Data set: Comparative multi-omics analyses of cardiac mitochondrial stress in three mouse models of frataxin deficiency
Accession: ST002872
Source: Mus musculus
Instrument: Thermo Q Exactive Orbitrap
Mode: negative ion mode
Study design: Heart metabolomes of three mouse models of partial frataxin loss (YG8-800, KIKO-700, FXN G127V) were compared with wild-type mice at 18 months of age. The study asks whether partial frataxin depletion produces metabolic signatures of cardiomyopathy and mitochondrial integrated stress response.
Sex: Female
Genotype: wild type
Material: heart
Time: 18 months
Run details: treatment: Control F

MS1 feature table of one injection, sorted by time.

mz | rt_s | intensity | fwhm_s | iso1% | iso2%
112.056 | 700 | 2.2e4 | 10 | - | -
244.985 | 700 | 2.2e4 | 10 | - | -
130.061 | 700 | 2.2e4 | 18 | - | -
153.067 | 700 | 2.1e4 | 11 | - | -
314.065 | 702 | 9.8e4 | 18 | - | -
122.033 | 702 | 9.3e4 | 38 | - | -
131.823 | 702 | 5.0e4 | 14 | - | -
384.051 | 702 | 4.4e4 | 18 | - | -
132.239 | 702 | 3.9e4 | 11 | - | -
181.091 | 702 | 3.3e4 | 60 | - | -
182.009 | 702 | 2.6e4 | 66 | - | -
145.041 | 702 | 2.1e4 | 21 | - | -
112.048 | 702 | 2.0e4 | 15 | - | -
159.041 | 702 | 1.8e4 | 9 | - | -
642.120 | 703 | 6.7e4 | 10 | - | -
259.057 | 703 | 5.3e4 | 11 | - | -
190.026 | 703 | 2.9e4 | 57 | - | -
192.067 | 703 | 2.6e4 | 59 | - | -
161.009 | 703 | 2.4e4 | 16 | - | -
113.026 | 703 | 1.9e4 | 22 | - | -
76.012 | 703 | 1.8e4 | 26 | - | -
661.127 | 704 | 1.5e5 | 12 | - | -
265.068 | 704 | 8.4e4 | 12 | - | -
128.031 | 704 | 8.2e4 | 22 | - | -
163.004 | 704 | 3.8e4 | 27 | - | -
100.961 | 704 | 3.6e4 | 63 | - | -
125.900 | 704 | 3.5e4 | 52 | - | -
130.014 | 704 | 2.7e4 | 66 | - | -
140.071 | 704 | 2.4e4 | 14 | - | -
143.976 | 705 | 1.5e5 | 15 | - | -
110.985 | 705 | 1.3e5 | 14 | - | -
289.026 | 705 | 1.3e5 | 14 | - | -
436.052 | 705 | 1.1e5 | 11 | - | -
188.962 | 705 | 2.8e4 | 7 | - | -
230.007 | 706 | 6.1e4 | 12 | - | -
214.021 | 706 | 4.6e4 | 15 | - | -
269.088 | 706 | 4.3e4 | 21 | - | -
89.027 | 706 | 3.9e4 | 50 | - | -
444.045 | 706 | 3.6e4 | 9 | - | -
118.041 | 706 | 3.5e4 | 74 | - | -
279.027 | 706 | 3.4e4 | 14 | - | -
303.014 | 706 | 3.3e4 | 11 | - | -
210.911 | 706 | 3.0e4 | 7 | - | -
137.003 | 706 | 2.9e4 | 47 | - | -
100.933 | 706 | 2.8e4 | 15 | - | -
97.029 | 706 | 2.3e4 | 25 | - | -
232.955 | 706 | 1.9e4 | 11 | - | -
115.921 | 708 | 1.2e5 | 16 | - | -
442.069 | 708 | 1.2e5 | 12 | - | -
479.093 | 708 | 1.0e5 | 15 | - | -
274.105 | 708 | 8.8e4 | 12 | - | -
309.032 | 708 | 7.0e4 | 12 | - | -
380.086 | 708 | 5.5e4 | 9 | - | -
458.033 | 708 | 4.5e4 | 10 | - | -
303.023 | 708 | 4.0e4 | 11 | - | -
464.051 | 708 | 3.1e4 | 6 | - | -
331.013 | 708 | 2.9e4 | 10 | - | -
140.986 | 708 | 2.4e4 | 20 | - | -
152.072 | 708 | 2.0e4 | 10 | - | -
199.097 | 708 | 1.9e4 | 10 | - | -
131.991 | 709 | 1.4e5 | 5 | - | -
214.033 | 709 | 1.2e5 | 16 | - | -
132.038 | 709 | 8.5e4 | 15 | - | -
501.075 | 709 | 8.0e4 | 17 | - | -
94.981 | 709 | 3.6e4 | 58 | - | -
155.010 | 709 | 2.4e4 | 46 | - | -
144.038 | 709 | 2.4e4 | 9 | - | -
170.082 | 709 | 1.8e4 | 7 | - | -
134.894 | 710 | 1.3e5 | 24 | - | -
132.071 | 710 | 1.1e5 | 6 | - | -
127.999 | 710 | 8.3e4 | 58 | - | -
230.022 | 710 | 7.1e4 | 17 | - | -
136.891 | 710 | 4.7e4 | 25 | - | -
402.068 | 710 | 3.7e4 | 7 | - | -
324.996 | 710 | 3.3e4 | 9 | - | -
164.994 | 710 | 3.1e4 | 24 | - | -
243.062 | 710 | 3.0e4 | 20 | - | -
461.096 | 710 | 2.4e4 | 12 | - | -
173.118 | 710 | 2.4e4 | 20 | - | -
229.998 | 711 | 8.9e4 | 16 | - | -
308.099 | 711 | 6.2e4 | 11 | - | -
217.007 | 711 | 4.1e4 | 11 | - | -
251.989 | 711 | 4.0e4 | 14 | - | -
189.989 | 711 | 3.0e4 | 10 | - | -
636.198 | 711 | 2.4e4 | 7 | - | -
191.010 | 711 | 2.4e4 | 25 | - | -
153.056 | 711 | 1.7e4 | 10 | - | -
194.906 | 713 | 1.2e5 | 11 | - | -
261.073 | 713 | 7.4e4 | 11 | - | -
236.015 | 713 | 4.9e4 | 6 | - | -
162.041 | 713 | 4.8e4 | 15 | - | -
273.038 | 713 | 4.1e4 | 11 | - | -
242.052 | 713 | 3.5e4 | 5 | - | -
218.006 | 713 | 3.3e4 | 55 | - | -
112.012 | 713 | 2.2e4 | 21 | - | -
114.003 | 713 | 2.1e4 | 39 | - | -
75.028 | 713 | 1.9e4 | 20 | - | -
326.026 | 714 | 1.2e5 | 6 | - | -
217.030 | 714 | 8.0e4 | 10 | - | -
278.981 | 714 | 6.3e4 | 8 | - | -
